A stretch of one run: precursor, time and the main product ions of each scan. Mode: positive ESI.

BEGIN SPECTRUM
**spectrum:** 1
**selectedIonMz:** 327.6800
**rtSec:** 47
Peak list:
(327.6765 20);
(262.0936 4);
(246.1275 4);
(244.0825 14);
(226.1142 8);
(225.1110 100);
(216.1078 3);
(206.1398 13);
(188.1267 12)
END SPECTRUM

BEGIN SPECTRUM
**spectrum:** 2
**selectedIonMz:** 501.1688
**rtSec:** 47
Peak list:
(467.1975 13);
(466.1941 34);
(465.1908 100);
(464.1979 14);
(337.0549 23);
(298.0322 26);
(296.0384 53);
(278.0705 24);
(260.0580 99);
(242.0495 36);
(230.0462 27);
(228.1172 17);
(212.0342 23);
(188.1289 73)
END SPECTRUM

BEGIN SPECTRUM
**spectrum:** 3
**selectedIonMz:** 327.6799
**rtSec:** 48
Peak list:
(327.6779 23);
(263.1003 6);
(244.0836 24);
(229.9565 3);
(226.1093 6);
(225.1138 100);
(214.0770 7);
(206.1416 6);
(194.0966 4);
(189.1279 5);
(188.1299 18);
(183.0822 6);
(160.0766 6);
(142.0180 4)
END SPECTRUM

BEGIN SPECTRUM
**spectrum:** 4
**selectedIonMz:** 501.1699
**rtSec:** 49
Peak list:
(467.1912 16);
(466.1952 30);
(465.1870 100);
(463.1874 10);
(335.1246 26);
(298.0268 19);
(297.0381 10);
(296.0323 76);
(278.0653 14);
(260.0572 37);
(242.0471 23);
(230.0446 10);
(212.0367 15);
(188.1229 26)
END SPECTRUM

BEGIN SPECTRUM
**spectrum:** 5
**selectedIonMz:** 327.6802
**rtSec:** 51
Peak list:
(327.6760 28);
(326.0155 4);
(262.0960 8);
(247.1281 4);
(244.0843 15);
(226.1179 8);
(225.1123 100);
(214.0757 7);
(206.1350 7);
(188.1306 23);
(182.0464 5);
(174.0857 4);
(169.9866 6);
(132.0337 5)
END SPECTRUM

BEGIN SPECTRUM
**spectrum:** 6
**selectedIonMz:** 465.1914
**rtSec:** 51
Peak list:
(447.1678 23);
(446.1721 15);
(336.1407 18);
(335.1295 67);
(334.1174 40);
(278.0714 16);
(260.0570 100);
(259.0481 50);
(242.0396 40);
(230.0302 16);
(212.0412 17);
(206.1407 19);
(188.1271 50);
(170.0289 16)
END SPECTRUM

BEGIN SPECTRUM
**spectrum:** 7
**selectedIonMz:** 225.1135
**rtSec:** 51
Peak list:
(225.1150 100);
(209.0919 2);
(193.1109 3);
(193.0453 5);
(191.0827 10);
(188.1646 2);
(188.1283 26);
(174.0759 11);
(170.1140 6);
(160.0213 7);
(149.0828 7);
(142.0165 21);
(114.0214 6);
(81.9689 8)
END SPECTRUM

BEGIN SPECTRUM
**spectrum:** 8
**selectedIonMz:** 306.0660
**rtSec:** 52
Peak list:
(301.0813 58);
(278.0634 43);
(277.0658 32);
(260.0589 100);
(230.0511 85);
(229.0448 28);
(212.0309 66);
(206.1529 28);
(204.0005 29);
(202.0560 28);
(196.0278 28);
(176.0064 26);
(171.9906 27);
(129.9979 28)
END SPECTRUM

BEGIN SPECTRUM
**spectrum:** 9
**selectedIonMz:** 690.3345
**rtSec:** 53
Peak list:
(488.1849 11);
(487.1918 34);
(486.1910 18);
(485.1949 100);
(450.2271 12);
(449.2210 21);
(374.1446 25);
(319.1534 8);
(285.1134 12);
(280.0587 11);
(245.0934 7);
(244.0836 35);
(228.1161 9);
(218.1103 7)
END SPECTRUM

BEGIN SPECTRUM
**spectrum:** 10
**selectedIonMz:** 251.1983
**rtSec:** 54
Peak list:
(207.1448 10);
(206.1377 100);
(188.1268 10);
(170.1233 4)
END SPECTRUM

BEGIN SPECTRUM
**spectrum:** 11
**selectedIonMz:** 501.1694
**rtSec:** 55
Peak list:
(467.2007 10);
(466.1962 10);
(465.1910 100);
(463.1922 7);
(337.0672 11);
(335.1198 8);
(298.0325 16);
(296.0335 42);
(278.0210 9);
(260.0574 36);
(242.0510 11);
(230.0472 9);
(212.0376 7);
(188.1299 23)
END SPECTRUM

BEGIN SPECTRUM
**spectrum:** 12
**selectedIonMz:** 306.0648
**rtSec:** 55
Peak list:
(301.0815 96);
(300.0779 46);
(283.0695 43);
(278.0671 90);
(277.0565 52);
(260.0576 100);
(230.0456 98);
(213.0402 52);
(212.0315 64);
(202.0551 84);
(200.9602 35);
(184.0010 45);
(181.9983 36);
(147.0832 38)
END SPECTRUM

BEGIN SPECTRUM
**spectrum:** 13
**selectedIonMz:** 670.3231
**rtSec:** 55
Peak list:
(466.1881 25);
(465.1912 100);
(464.2057 9);
(463.1921 12);
(447.1717 10);
(390.1176 22);
(336.1298 11);
(335.1261 34);
(261.0612 9);
(260.0583 40);
(242.0459 14);
(213.0400 9);
(212.0417 10);
(188.1327 8)
END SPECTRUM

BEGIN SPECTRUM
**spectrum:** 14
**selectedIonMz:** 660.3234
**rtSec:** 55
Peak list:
(457.1930 31);
(456.1885 18);
(455.1825 100);
(454.1986 13);
(453.1977 21);
(437.1805 11);
(358.0337 9);
(335.1162 15);
(325.1266 21);
(322.1133 13);
(304.0958 15);
(268.0732 31);
(260.0651 14);
(250.0589 18)
END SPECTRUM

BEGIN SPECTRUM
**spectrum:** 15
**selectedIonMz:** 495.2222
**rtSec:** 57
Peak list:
(495.2181 18);
(450.2230 28);
(449.2209 100);
(433.0056 16);
(374.1372 35);
(301.1540 12);
(292.1169 11);
(290.1006 51);
(262.1081 12);
(244.0858 49);
(214.0758 13);
(207.0387 12);
(205.0279 11);
(143.0243 11)
END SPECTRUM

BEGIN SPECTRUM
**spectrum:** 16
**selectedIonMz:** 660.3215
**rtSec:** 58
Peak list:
(457.1776 14);
(456.1881 37);
(455.1849 100);
(454.1869 15);
(453.1992 9);
(438.1739 8);
(389.1607 9);
(325.1233 8);
(323.1246 10);
(322.1138 14);
(320.1102 8);
(307.1101 8);
(251.0585 8);
(250.0540 25)
END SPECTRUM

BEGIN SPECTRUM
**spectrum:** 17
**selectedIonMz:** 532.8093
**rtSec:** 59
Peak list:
(435.2255 7);
(329.6788 3);
(328.6712 6);
(328.1805 37);
(327.6750 100);
(262.1023 3);
(244.0765 7);
(226.1188 10);
(225.1134 81);
(214.0687 5);
(206.1449 4);
(188.1257 12);
(174.0813 4)
END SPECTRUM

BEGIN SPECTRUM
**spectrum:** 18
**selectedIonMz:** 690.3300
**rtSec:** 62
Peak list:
(563.1804 43);
(488.2034 24);
(487.1930 39);
(485.1927 97);
(465.1971 23);
(450.2249 20);
(449.2188 100);
(431.1944 26);
(374.1477 39);
(372.0505 25);
(356.1457 27);
(262.0914 20);
(260.0735 24);
(245.0876 36)
END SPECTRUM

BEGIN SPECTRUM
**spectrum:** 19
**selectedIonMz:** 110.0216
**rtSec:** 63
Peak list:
(102.5368 28);
(99.0151 41);
(98.5130 100);
(89.5080 31)
END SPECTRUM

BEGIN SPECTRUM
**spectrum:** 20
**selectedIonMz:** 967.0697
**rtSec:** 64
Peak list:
(923.0142 17);
(922.9819 18);
(922.0117 100);
(789.9901 10);
(758.2969 3);
(677.9730 4);
(556.0751 5);
(539.9460 3);
(464.0037 4);
(433.9276 3);
(426.2116 3);
(320.9115 4);
(234.9298 4);
(227.9218 3)
END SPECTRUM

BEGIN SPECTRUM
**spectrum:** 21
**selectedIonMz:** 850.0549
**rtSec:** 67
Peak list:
(809.0018 12);
(808.0075 100);
(667.9224 12);
(634.5399 10);
(525.0128 12);
(523.9547 14);
(348.9807 8);
(319.9329 13);
(300.9279 11);
(250.9123 11);
(247.9212 13);
(238.9566 11);
(229.1226 9);
(228.1177 16)
END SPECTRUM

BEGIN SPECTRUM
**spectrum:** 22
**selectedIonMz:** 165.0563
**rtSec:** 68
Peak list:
(135.0477 100);
(134.0893 87);
(120.0824 63);
(111.0772 50);
(89.0615 53)
END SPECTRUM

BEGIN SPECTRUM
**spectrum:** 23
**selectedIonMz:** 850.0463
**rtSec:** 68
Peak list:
(809.9986 14);
(809.0061 35);
(807.9951 100);
(776.7557 10);
(734.9732 7);
(698.2781 19);
(693.0580 13);
(522.7913 8);
(405.9845 11);
(339.9321 13);
(319.9552 8);
(228.1352 15);
(215.9622 13);
(153.9831 9)
END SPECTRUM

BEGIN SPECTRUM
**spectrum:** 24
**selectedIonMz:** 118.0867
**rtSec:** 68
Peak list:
(118.1380 4);
(118.1178 20);
(118.0880 100)
END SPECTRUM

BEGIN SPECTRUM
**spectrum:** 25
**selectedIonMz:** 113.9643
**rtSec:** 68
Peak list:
(114.0870 100);
(113.9680 29);
(113.0563 15);
(113.0191 7)
END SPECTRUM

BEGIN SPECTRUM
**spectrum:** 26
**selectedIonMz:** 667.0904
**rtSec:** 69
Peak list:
(623.0333 14);
(622.0305 100);
(576.6309 4);
(539.9988 14);
(477.9881 5);
(455.9792 5);
(333.9437 5);
(309.9348 4);
(269.9329 5);
(246.9154 4);
(229.9236 4);
(228.9049 6);
(228.1223 4);
(186.9624 5)
END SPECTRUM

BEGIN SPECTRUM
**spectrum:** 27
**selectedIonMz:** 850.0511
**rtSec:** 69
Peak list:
(809.9935 13);
(809.0139 10);
(808.0043 100);
(749.1317 10);
(712.6652 9);
(675.9844 32);
(633.3113 11);
(580.7013 11);
(543.9725 12);
(543.7331 10);
(389.9290 10);
(307.2669 10);
(228.1205 15);
(227.9361 9)
END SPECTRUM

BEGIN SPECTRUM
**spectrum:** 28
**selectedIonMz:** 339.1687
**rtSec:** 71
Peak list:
(339.1655 86);
(337.4026 7);
(311.2627 21);
(176.1244 20);
(175.1731 17);
(175.1188 100);
(175.0967 23);
(158.0896 19);
(133.0707 13);
(116.0714 20)
END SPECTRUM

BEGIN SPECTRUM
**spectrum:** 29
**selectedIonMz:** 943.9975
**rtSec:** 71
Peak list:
(943.9951 100);
(862.5777 11);
(808.0002 10);
(801.6324 17);
(791.8943 16);
(694.6465 14);
(624.8372 13);
(621.9220 14);
(527.9465 24);
(506.0006 15);
(333.9605 16);
(256.1141 13);
(228.1307 30);
(226.1118 17)
END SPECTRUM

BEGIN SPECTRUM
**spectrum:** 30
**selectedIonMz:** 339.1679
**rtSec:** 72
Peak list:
(339.1660 37);
(337.2027 13);
(337.0958 15);
(331.6593 17);
(299.8845 10);
(283.0160 14);
(277.1195 14);
(255.8656 16);
(214.1694 4);
(175.1523 17);
(175.1186 100);
(158.0935 25);
(129.8828 4)
END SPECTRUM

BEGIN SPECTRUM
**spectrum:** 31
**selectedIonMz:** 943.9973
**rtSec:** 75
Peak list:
(943.9954 100);
(922.0099 24);
(741.8491 32);
(721.9641 24);
(697.3635 30);
(681.0364 24);
(670.1025 31);
(654.0016 25);
(640.8406 25);
(640.1055 26);
(542.8789 26);
(470.0999 23);
(358.9447 25);
(311.9114 34)
END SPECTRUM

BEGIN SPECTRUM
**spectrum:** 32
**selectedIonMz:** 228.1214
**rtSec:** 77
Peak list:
(209.1668 60);
(204.9725 46);
(186.9554 50);
(184.0214 60);
(158.9947 13);
(158.9649 35);
(155.9784 48);
(145.9277 60);
(141.9661 45);
(128.9493 35);
(118.0880 50);
(116.0697 100)
END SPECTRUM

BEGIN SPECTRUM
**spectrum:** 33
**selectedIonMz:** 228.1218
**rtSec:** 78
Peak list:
(228.1236 100);
(208.9392 19);
(204.2524 5);
(186.9526 39);
(141.9611 14);
(116.0639 14)
END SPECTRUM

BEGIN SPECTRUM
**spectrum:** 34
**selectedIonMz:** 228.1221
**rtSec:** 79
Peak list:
(209.9729 63);
(209.1455 13);
(186.9767 71);
(186.9505 71);
(159.9741 100);
(128.9551 20);
(101.9569 40);
(90.9765 83)
END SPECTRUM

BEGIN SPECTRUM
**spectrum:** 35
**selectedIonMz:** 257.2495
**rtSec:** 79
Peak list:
(257.2511 100);
(240.2423 29);
(211.9990 30);
(211.0967 33);
(190.1401 36);
(131.9327 26)
END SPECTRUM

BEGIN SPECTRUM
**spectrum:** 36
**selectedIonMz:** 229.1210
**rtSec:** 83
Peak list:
(207.0707 51);
(186.9496 46);
(183.1088 100);
(163.9430 37);
(118.0928 45);
(116.0654 21)
END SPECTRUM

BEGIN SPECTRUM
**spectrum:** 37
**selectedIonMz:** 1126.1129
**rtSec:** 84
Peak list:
(943.9587 10);
(923.0347 11);
(922.0187 24);
(865.8694 8);
(789.9950 7);
(627.9968 7);
(622.3906 10);
(339.9411 8);
(267.0035 10);
(246.1100 8);
(207.1102 7);
(206.1091 14);
(205.0951 100);
(188.0732 29)
END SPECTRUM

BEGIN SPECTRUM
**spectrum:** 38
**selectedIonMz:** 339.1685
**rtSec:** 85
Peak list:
(339.1715 30);
(324.0282 4);
(322.1355 5);
(299.1704 5);
(278.8495 6);
(277.8736 5);
(239.2336 6);
(176.1190 6);
(175.1193 100);
(166.0833 7);
(158.0982 5)
END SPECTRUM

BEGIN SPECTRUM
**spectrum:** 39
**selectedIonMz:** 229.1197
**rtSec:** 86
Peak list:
(229.1210 100);
(211.1279 15);
(211.1048 28);
(204.9695 16);
(199.9895 20);
(187.9672 25);
(186.9597 47);
(186.9184 21);
(184.1164 15);
(183.1104 37);
(145.9280 16);
(141.9731 18);
(118.0894 26);
(84.0457 23)
END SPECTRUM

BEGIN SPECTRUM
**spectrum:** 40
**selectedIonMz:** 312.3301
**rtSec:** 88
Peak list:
(266.9012 36);
(266.1514 46);
(238.8810 33);
(212.8719 32);
(184.2149 27);
(171.1161 31);
(141.1551 5);
(127.1522 28);
(113.1405 39);
(85.1037 100)
END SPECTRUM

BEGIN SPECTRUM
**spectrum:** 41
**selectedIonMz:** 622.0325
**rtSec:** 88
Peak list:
(622.0249 100);
(540.0070 14);
(477.9888 4);
(455.9839 5);
(413.9839 6);
(393.9673 12);
(333.9408 3);
(331.9546 7);
(329.9599 4);
(291.9309 3);
(289.9344 4);
(269.9353 6);
(247.9342 4);
(227.9178 3)
END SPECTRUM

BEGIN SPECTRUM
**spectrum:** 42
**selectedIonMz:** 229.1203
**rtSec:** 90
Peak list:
(184.1212 31);
(183.1161 100);
(163.9644 43);
(150.0681 34);
(141.9617 50);
(118.0872 81);
(115.0343 27);
(84.0415 36)
END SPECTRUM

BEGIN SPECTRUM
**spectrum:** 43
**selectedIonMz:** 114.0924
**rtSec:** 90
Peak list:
(114.4979 3);
(114.1440 8);
(114.0911 100)
END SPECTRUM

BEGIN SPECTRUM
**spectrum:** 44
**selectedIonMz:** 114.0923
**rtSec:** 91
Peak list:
(114.0923 100);
(113.9613 15)
END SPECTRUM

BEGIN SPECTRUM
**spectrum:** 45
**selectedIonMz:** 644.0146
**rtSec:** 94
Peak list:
(644.0150 100);
(622.7442 19);
(563.9785 27);
(562.8672 18);
(446.0393 5);
(256.0391 25)
END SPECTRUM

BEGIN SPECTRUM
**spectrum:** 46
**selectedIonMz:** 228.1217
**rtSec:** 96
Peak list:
(193.0112 48);
(187.0031 35);
(186.9573 100);
(184.1079 78);
(183.1289 72);
(149.0657 23);
(118.0892 36);
(116.0802 77);
(113.9621 40)
END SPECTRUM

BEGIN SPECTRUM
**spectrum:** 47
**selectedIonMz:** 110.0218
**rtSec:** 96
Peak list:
(110.0181 100);
(99.9490 46);
(99.0147 33);
(90.0028 32);
(87.0047 79);
(77.9962 59)
END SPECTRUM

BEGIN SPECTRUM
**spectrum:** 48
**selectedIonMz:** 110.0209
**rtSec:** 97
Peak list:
(102.0345 19);
(98.5107 73);
(95.8546 8);
(89.5075 100)
END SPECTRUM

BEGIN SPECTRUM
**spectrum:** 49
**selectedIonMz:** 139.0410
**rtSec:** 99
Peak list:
(139.0391 100);
(128.0462 3);
(121.0310 59);
(98.9774 11);
(97.9753 6);
(95.0469 27)
END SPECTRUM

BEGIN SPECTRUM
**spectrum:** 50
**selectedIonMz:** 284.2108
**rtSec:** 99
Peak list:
(243.9967 25);
(242.2823 23);
(240.1612 34);
(239.1461 100);
(238.9871 32);
(233.9914 34);
(230.9601 52);
(223.9899 25);
(177.1120 37);
(169.2005 25);
(151.0889 22);
(139.0396 8);
(133.0872 26);
(85.1053 50)
END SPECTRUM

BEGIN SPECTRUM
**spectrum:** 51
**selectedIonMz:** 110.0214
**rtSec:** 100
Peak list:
(110.0226 24);
(106.5363 34);
(98.5121 100);
(97.5186 24);
(90.3397 10);
(89.5066 29)
END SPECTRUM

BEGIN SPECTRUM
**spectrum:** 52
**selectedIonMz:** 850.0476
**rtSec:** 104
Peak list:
(809.0098 21);
(808.9401 9);
(808.0826 10);
(808.0145 100);
(807.9120 17);
(675.9637 17);
(655.9637 9);
(563.9596 14);
(462.0026 11);
(451.9441 11);
(443.7917 9);
(411.9374 12);
(245.9402 9);
(228.0762 11)
END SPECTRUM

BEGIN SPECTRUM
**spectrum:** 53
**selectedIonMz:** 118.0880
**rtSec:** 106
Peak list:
(118.0859 100);
(113.9668 15);
(91.0599 31)
END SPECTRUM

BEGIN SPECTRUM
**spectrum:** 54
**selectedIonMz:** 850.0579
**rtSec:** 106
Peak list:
(850.0638 51);
(815.2699 18);
(809.0111 18);
(807.9918 100);
(801.9101 15);
(676.9802 21);
(676.0417 15);
(675.9677 16);
(548.0912 19);
(342.7832 16);
(340.9269 23);
(310.9166 16);
(183.9539 16);
(179.9856 15)
END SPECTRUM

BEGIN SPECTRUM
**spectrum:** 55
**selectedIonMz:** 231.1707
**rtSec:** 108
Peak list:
(231.1738 100);
(207.0040 21);
(206.9813 14);
(185.1626 13);
(165.0541 4)
END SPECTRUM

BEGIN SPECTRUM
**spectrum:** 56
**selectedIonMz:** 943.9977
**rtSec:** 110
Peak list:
(944.0007 100);
(921.9946 12);
(890.4651 15);
(764.9185 14);
(724.9465 13);
(666.7921 24);
(654.6917 9);
(623.0235 14);
(622.0190 17);
(480.9846 17);
(432.2898 5);
(361.0002 18)
END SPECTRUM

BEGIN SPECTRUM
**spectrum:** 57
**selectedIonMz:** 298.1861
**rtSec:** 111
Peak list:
(298.1879 100);
(283.1700 11);
(280.2054 13);
(261.9036 9);
(257.2442 9);
(254.1317 16);
(253.1292 82);
(253.0419 14);
(163.0870 10);
(147.0762 10);
(133.0881 10);
(121.0879 24);
(107.9686 9);
(103.0390 12)
END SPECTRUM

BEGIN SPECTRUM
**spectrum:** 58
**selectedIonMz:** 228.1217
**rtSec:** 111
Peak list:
(208.8307 24);
(197.0220 16);
(193.9311 34);
(186.9546 100);
(182.9899 41);
(176.9646 24);
(163.9392 21);
(145.9883 8);
(145.9314 28);
(141.9631 32);
(116.0710 40)
END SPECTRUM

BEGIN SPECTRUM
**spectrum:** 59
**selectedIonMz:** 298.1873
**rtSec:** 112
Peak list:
(283.2563 23);
(275.2397 13);
(257.0858 16);
(255.8512 8);
(254.1299 71);
(253.1331 100);
(239.2332 20);
(236.1610 25);
(221.0314 10);
(204.8323 19);
(167.1244 33);
(133.0821 28)
END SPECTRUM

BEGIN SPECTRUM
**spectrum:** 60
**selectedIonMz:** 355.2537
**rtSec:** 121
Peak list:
(337.2503 26);
(310.1902 100);
(292.1293 17);
(253.2993 29);
(253.2711 25);
(228.1125 30);
(189.0091 20);
(177.9642 5);
(150.1277 80);
(91.0543 28)
END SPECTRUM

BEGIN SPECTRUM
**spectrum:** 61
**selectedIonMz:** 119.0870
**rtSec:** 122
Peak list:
(119.0871 100);
(112.9791 18);
(92.0656 30);
(91.0567 97);
(84.1008 5)
END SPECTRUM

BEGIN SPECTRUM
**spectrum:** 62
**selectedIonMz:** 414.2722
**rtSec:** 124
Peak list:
(414.2684 100);
(398.7304 4);
(397.0893 4);
(349.1789 27);
(341.1693 29);
(309.1937 12);
(258.2517 4);
(235.0556 3);
(220.1561 15);
(206.9875 12);
(204.8897 23);
(193.0857 14);
(115.0846 13)
END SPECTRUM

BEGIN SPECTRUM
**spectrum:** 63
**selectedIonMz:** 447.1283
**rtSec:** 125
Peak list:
(378.1644 4);
(355.4178 7);
(354.1310 4);
(330.6628 4);
(306.9861 5);
(302.1071 4);
(276.0860 4);
(276.0594 4);
(269.1441 4);
(237.0629 9);
(236.0566 14);
(235.0583 100);
(234.0761 4);
(228.1249 17)
END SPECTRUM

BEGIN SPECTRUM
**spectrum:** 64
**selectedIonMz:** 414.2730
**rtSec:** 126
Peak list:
(414.2710 100);
(406.2292 8);
(392.2422 10);
(384.2182 12);
(269.8953 4);
(264.1771 5);
(231.0929 6);
(220.1521 23);
(176.1246 9);
(157.9896 8);
(157.0969 7);
(157.0612 6);
(153.0926 4);
(136.0584 4)
END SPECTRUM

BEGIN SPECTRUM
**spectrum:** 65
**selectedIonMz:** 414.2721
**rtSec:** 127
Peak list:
(414.2709 100);
(394.3503 8);
(374.2514 6);
(366.9443 6);
(318.2054 6);
(301.1216 5);
(289.0736 5);
(281.1014 20);
(264.1821 22);
(235.0567 6);
(228.1024 8);
(220.1544 17);
(187.1033 7);
(133.0977 6)
END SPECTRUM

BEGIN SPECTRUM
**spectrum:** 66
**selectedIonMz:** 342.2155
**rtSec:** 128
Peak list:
(342.2146 100);
(327.1972 10);
(327.1608 7);
(326.0830 8);
(324.1718 9);
(303.2271 10);
(298.1494 5);
(297.1542 52);
(278.1512 5);
(262.0236 7);
(236.8447 8);
(177.1200 11);
(141.0632 11)
END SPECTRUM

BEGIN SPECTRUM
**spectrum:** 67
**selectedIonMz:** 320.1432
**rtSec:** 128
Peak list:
(320.1391 100);
(315.7390 16);
(303.1444 40);
(302.1991 8);
(294.1342 23);
(261.1266 98);
(188.0686 16);
(146.0607 34)
END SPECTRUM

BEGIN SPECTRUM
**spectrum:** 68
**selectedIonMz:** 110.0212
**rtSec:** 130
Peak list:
(110.0241 37);
(99.0135 7);
(98.5122 100);
(89.5092 48);
(87.5461 7);
(87.5058 23);
(78.9717 4)
END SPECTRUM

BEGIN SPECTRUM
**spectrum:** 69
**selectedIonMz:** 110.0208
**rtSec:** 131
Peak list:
(110.0209 100);
(99.0249 17);
(96.9994 25);
(87.0064 21)
END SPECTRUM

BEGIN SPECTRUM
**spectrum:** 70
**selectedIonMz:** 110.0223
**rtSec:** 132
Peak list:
(110.0212 100);
(99.9460 23);
(97.0350 27);
(85.9401 4);
(77.9987 23)
END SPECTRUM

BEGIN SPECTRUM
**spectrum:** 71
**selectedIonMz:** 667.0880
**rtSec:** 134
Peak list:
(623.0172 22);
(622.0293 100);
(539.9988 12);
(477.9949 8);
(464.3739 7);
(420.2384 6);
(355.2110 7);
(354.9301 7);
(331.9601 6);
(290.9210 6);
(279.1312 7);
(195.1148 11);
(167.1140 8);
(131.0871 7)
END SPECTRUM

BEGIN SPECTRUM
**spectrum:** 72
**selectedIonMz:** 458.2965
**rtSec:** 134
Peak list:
(353.2259 66);
(352.2357 99);
(309.2131 57);
(294.0906 33);
(249.0928 52);
(244.1461 60);
(229.1229 35);
(224.0765 64);
(220.1483 66);
(213.0870 48);
(180.0730 42);
(177.1403 50);
(176.1262 100);
(130.1006 27)
END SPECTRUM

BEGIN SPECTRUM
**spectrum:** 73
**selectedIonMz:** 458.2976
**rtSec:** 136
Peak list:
(456.2219 52);
(455.3183 17);
(440.1672 59);
(439.3294 44);
(433.1405 68);
(396.2613 73);
(396.2191 44);
(380.1926 28);
(365.1189 48);
(328.1151 20);
(309.1207 49);
(229.1771 67);
(221.1526 100);
(114.0897 58)
END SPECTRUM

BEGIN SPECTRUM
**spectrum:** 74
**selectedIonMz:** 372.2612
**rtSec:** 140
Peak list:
(372.2582 100);
(354.2080 7);
(328.2044 20);
(327.2634 3);
(327.2024 74);
(283.1755 3);
(133.0905 3);
(89.0617 5)
END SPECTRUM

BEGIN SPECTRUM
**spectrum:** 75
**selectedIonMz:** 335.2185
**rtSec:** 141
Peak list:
(335.2221 100);
(317.2018 36);
(299.0583 8);
(274.0522 8);
(270.1497 18);
(254.8705 15);
(205.1535 97);
(188.1506 15);
(188.1274 29);
(187.1450 52);
(132.1022 12);
(111.0803 16);
(107.0730 14);
(75.0919 12)
END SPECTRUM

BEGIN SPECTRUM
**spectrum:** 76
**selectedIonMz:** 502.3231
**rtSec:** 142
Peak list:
(502.3191 100);
(497.9101 6);
(485.2795 6);
(443.8637 6);
(343.6674 6);
(308.2068 8);
(272.1583 6);
(269.1739 6);
(264.1819 10);
(220.1519 15);
(195.1141 6);
(193.0844 6);
(185.0948 6);
(113.0715 6)
END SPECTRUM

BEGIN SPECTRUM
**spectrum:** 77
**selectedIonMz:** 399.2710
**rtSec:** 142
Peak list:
(380.2268 31);
(370.2668 22);
(355.2253 58);
(354.2170 61);
(309.1447 23);
(292.1747 88);
(269.1069 31);
(264.1771 39);
(248.1531 100);
(205.1270 38);
(204.1270 78);
(160.0960 99);
(147.0674 29);
(144.0761 30)
END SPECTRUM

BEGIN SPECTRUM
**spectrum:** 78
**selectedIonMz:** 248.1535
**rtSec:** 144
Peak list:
(231.1214 8);
(230.1272 7);
(204.1251 6);
(189.1290 13);
(188.1282 100);
(170.1235 17);
(95.0484 10)
END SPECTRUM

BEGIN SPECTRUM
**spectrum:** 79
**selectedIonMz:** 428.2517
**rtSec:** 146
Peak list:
(425.8837 21);
(412.2085 41);
(411.2226 100);
(410.4444 25);
(408.2042 40);
(384.2199 55);
(382.0564 46);
(346.1111 59);
(343.1708 26);
(329.1465 60);
(279.1806 62);
(140.0713 54);
(133.0585 49);
(128.0775 70)
END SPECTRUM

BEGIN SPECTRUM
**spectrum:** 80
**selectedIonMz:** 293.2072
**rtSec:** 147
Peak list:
(288.8477 5);
(277.1684 25);
(249.1531 14);
(248.1515 100);
(248.1158 17);
(206.1303 16);
(197.1280 18);
(189.1318 20);
(188.1348 47);
(173.0839 27);
(166.0844 21);
(120.0872 18);
(99.1198 18)
END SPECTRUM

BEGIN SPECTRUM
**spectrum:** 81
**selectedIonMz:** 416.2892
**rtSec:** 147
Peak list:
(416.2861 100);
(379.9952 2);
(372.2364 11);
(371.2254 42);
(283.1733 4);
(228.1031 2);
(227.1762 2);
(220.1570 2);
(177.1101 3);
(153.1037 2);
(134.1120 2);
(134.0897 9);
(133.0841 8);
(118.0906 3)
END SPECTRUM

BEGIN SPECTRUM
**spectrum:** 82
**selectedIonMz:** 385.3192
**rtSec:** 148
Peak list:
(371.2278 100);
(341.2562 3);
(340.2679 10);
(221.1342 4);
(177.1115 6);
(133.0879 23);
(89.0606 8)
END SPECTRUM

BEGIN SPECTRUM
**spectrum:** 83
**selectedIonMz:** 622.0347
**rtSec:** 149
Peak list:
(622.0283 100);
(558.0374 4);
(540.0070 12);
(475.9895 12);
(398.9739 3);
(393.9595 6);
(337.2113 3);
(333.9473 4);
(331.9501 3);
(311.9489 4);
(289.9503 3);
(287.9413 4);
(269.9413 3);
(227.9247 6)
END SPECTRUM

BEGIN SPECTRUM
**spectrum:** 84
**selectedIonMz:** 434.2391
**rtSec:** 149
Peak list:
(434.2331 100);
(432.2850 3);
(432.1694 3);
(431.2498 2);
(414.2436 8);
(327.1024 5);
(304.1447 6);
(265.1440 5);
(249.9924 2);
(228.1239 21);
(154.9720 1);
(120.0622 17)
END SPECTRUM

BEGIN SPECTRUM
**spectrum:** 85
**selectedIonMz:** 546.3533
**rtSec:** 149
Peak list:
(533.0195 55);
(532.8293 87);
(526.4846 58);
(396.7417 68);
(272.1573 59);
(264.1821 52);
(235.1771 53);
(220.1494 52);
(190.8471 61);
(179.1079 48);
(132.1052 75);
(129.1007 67);
(125.0568 100);
(97.0664 54)
END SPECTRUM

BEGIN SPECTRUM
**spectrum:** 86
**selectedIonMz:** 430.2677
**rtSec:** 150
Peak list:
(430.2633 100);
(412.2643 11);
(412.1976 10);
(411.2336 15);
(386.2118 16);
(385.2091 70);
(358.3824 13);
(352.2248 15);
(326.0755 12);
(279.1500 11);
(236.1404 11);
(230.1183 10);
(228.1137 11);
(103.0433 18)
END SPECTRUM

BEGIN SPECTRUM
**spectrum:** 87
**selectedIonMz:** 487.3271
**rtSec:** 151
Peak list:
(487.3225 9);
(444.2731 6);
(443.2711 38);
(442.2664 100);
(424.2556 11);
(414.2654 18);
(336.2007 23);
(292.1753 22);
(249.1519 8);
(248.1501 37);
(204.1253 23);
(190.1075 6);
(160.1005 9);
(100.0416 6)
END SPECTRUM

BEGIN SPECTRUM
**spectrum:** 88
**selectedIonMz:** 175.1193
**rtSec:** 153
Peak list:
(158.0958 91);
(141.0956 77);
(141.0795 74);
(133.9242 47);
(125.9651 92);
(116.0782 86);
(77.0791 100)
END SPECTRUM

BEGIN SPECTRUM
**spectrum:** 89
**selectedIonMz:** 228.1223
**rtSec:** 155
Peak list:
(209.9195 74);
(204.9135 31);
(195.0324 38);
(188.9556 89);
(157.9940 100);
(145.9288 61)
END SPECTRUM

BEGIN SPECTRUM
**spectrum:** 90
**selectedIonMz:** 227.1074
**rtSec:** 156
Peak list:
(225.1408 47);
(209.0915 44);
(207.0541 51);
(205.0812 15);
(186.9552 100);
(164.9263 47);
(162.1629 9);
(161.0714 18);
(145.9275 18);
(132.9377 13);
(101.9410 45)
END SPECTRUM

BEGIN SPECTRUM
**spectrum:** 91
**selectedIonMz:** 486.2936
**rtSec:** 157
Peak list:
(486.2870 100);
(468.2658 8);
(442.2574 12);
(424.2525 9);
(380.2245 14);
(336.2016 21);
(293.1826 9);
(292.1762 49);
(264.1809 16);
(249.1510 10);
(248.1488 54);
(220.1539 24);
(204.1221 31);
(129.0988 7)
END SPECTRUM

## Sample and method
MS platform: maXis
Preparation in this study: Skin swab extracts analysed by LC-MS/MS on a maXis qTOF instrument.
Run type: pooled QC
Dataset: skin swabs
Accession: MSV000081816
